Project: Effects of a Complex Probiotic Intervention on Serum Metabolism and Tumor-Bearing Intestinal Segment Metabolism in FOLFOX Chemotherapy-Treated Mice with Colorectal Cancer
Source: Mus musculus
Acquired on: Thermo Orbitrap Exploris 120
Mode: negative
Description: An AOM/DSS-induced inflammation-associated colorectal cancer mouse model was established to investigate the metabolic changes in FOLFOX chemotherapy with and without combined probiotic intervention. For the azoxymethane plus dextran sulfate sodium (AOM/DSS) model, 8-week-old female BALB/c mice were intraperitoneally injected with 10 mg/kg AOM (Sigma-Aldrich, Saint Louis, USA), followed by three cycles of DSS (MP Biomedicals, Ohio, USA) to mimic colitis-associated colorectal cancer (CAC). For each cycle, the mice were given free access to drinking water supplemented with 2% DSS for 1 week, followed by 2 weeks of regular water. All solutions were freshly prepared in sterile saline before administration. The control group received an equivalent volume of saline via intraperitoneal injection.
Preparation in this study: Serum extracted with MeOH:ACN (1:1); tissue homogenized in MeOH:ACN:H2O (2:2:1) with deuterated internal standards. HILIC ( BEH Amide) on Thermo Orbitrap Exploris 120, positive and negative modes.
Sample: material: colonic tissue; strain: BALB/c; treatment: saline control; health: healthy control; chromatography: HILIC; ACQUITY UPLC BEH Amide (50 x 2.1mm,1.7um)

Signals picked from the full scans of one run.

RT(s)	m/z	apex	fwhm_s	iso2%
73	837.503	3.8e5	13	-
73	839.500	1.8e5	14	-
73	415.241	1.6e5	16	-
73	1019.341	1.5e5	4	-
73	944.258	1.3e5	12	-
73	803.999	1.1e5	7	-
73	676.331	1.0e5	14	-
74	300.038	1.4e6	5	-
74	1106.015	2.3e5	8	-
74	1104.016	1.9e5	9	-
74	1031.683	1.8e5	6	-
74	123.979	1.7e5	6	-
74	929.007	1.7e5	9	-
74	215.032	1.7e5	21	-
74	841.330	1.6e5	6	-
74	835.507	1.4e5	13	-
74	941.513	1.4e5	7	-
74	228.977	1.3e5	11	-
74	184.986	1.3e5	4	-
74	198.953	1.3e5	9	-
74	100.012	1.3e5	23	-
74	800.005	1.2e5	8	-
74	214.144	1.2e5	7	-
74	1010.762	1.2e5	11	-
74	730.664	1.1e5	11	-
74	241.011	1.2e6	8	38
74	340.079	9.0e5	6	-
74	223.996	8.2e5	6	-
74	172.004	5.8e5	5	-
74	205.028	4.7e5	5	-
74	183.015	4.4e5	6	-
74	527.322	3.7e5	3	-
74	279.011	3.6e5	5	-
74	261.018	2.8e5	5	-
74	225.993	2.8e5	6	-
74	286.924	2.5e5	6	-
74	198.026	2.3e5	5	-
74	208.001	2.2e5	5	-
74	327.216	2.2e5	6	-
74	277.013	2.2e5	5	-
74	159.040	2.0e5	5	-
74	174.001	1.9e5	5	-
74	302.898	1.9e5	5	-
74	1035.679	1.7e5	6	-
74	477.260	1.6e5	5	-
74	1013.348	1.4e5	13	-
74	328.167	1.4e5	5	-
74	890.509	1.2e5	9	-
74	1012.014	1.2e5	10	-
74	408.204	1.1e5	3	-
74	946.753	1.1e5	11	-
74	819.541	1.1e5	7	-
74	387.193	1.1e5	5	-
75	311.221	8.8e5	6	-
75	92.025	8.3e5	5	-
75	259.021	6.5e5	6	-
75	229.011	6.3e5	7	-
75	413.244	4.3e5	15	-
75	266.043	2.9e5	7	-
75	1017.343	2.4e5	12	-
75	304.895	2.1e5	5	-
75	276.029	2.1e5	7	-
75	942.511	2.0e5	13	-
75	83.013	2.0e5	7	-
75	480.280	2.0e5	7	-
75	231.008	1.8e5	6	-
75	303.137	1.6e5	5	-
75	266.921	1.6e5	5	-
75	782.337	1.5e5	9	-
75	1185.524	1.5e5	9	-
75	918.007	1.5e5	6	-
75	391.260	1.4e5	13	-
75	1052.510	1.4e5	13	-
75	180.990	1.3e5	7	-
75	268.918	1.3e5	5	-
75	236.104	1.2e5	7	-
75	1076.518	1.2e5	10	-
75	474.261	1.2e5	5	-
75	138.970	1.2e5	5	-
76	211.985	4.1e5	15	-
76	198.017	3.8e5	6	-
76	946.505	3.7e5	12	-
76	199.001	3.6e5	7	-
76	329.151	2.8e5	7	-
76	130.889	2.3e5	7	-
76	177.040	2.1e5	6	-
76	192.989	2.0e5	5	-
76	128.892	2.0e5	7	-
76	945.341	1.8e5	13	-
76	303.012	1.7e5	8	-
76	1032.347	1.5e5	11	-
76	1011.760	1.5e5	9	-
76	1080.013	1.5e5	10	-
76	333.206	1.5e5	6	-
76	500.320	1.4e5	15	-
76	1050.350	1.4e5	13	-
76	1106.515	1.3e5	7	-
76	309.085	1.2e5	6	-
76	838.749	1.2e5	9	-
76	1103.518	1.2e5	11	-
